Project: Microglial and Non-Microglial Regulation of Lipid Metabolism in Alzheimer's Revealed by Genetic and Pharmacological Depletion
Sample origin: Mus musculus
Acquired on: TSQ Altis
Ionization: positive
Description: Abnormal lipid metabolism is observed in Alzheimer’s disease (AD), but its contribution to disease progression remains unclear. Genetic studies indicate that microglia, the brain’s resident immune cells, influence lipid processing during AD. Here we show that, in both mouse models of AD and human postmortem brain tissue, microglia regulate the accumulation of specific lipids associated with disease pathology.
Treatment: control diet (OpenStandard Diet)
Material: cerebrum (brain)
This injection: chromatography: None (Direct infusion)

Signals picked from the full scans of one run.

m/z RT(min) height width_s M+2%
993.5 6.17 2.3e5 6 -
852.0 6.19 2.8e5 6 -
949.9 6.20 2.9e5 25 -
948.1 6.20 2.7e5 22 -
924.2 6.21 2.8e5 16 -
901.0 6.24 3.1e5 7 -
917.0 6.24 2.6e5 3 -
935.0 6.27 2.6e5 7 -
986.7 6.29 2.6e5 34 -
959.1 6.31 2.9e5 5 -
911.3 6.33 2.8e5 22 -
904.2 6.35 3.0e5 10 -
960.1 6.36 2.8e5 7 -
919.9 6.36 2.8e5 10 -
984.5 6.36 2.5e5 18 -
934.3 6.37 3.0e5 18 -
973.2 6.37 2.8e5 12 -
941.2 6.37 2.8e5 21 -
878.2 6.39 3.0e5 6 -
985.3 6.40 2.8e5 17 -
943.2 6.41 3.0e5 16 -
983.1 6.41 2.9e5 14 -
970.2 6.41 2.7e5 17 -
958.2 6.45 3.1e5 14 -
938.0 6.45 2.8e5 11 -
932.1 6.45 2.1e5 7 -
990.2 6.47 2.7e5 10 -
893.2 6.51 2.7e5 8 -
962.2 6.52 2.5e5 8 -
995.3 6.53 2.8e5 14 -
987.1 6.55 2.8e5 26 -
960.1 6.55 2.6e5 6 -
925.0 6.56 3.0e5 11 -
965.5 6.57 3.0e5 12 -
953.4 6.57 2.5e5 3 -
986.4 6.59 3.0e5 8 -
863.9 6.60 2.3e5 5 -
914.6 6.63 2.9e5 8 -
959.1 6.63 2.8e5 30 -
976.1 6.63 2.8e5 10 -
974.9 6.63 2.8e5 5 -
920.9 6.65 3.0e5 7 -
909.9 6.65 2.9e5 8 -
981.4 6.67 3.0e5 16 -
936.2 6.67 2.8e5 17 -
985.2 6.67 2.7e5 20 -
944.0 6.68 2.4e5 6 -
979.2 6.69 3.0e5 10 -
892.2 6.71 2.9e5 10 -
954.4 6.75 2.7e5 8 -
972.8 6.76 3.0e5 14 -
921.1 6.76 2.3e5 6 -
948.4 6.81 2.5e5 10 -
991.0 6.83 3.0e5 10 -
911.1 6.85 3.1e5 6 -
930.6 6.87 2.8e5 17 -
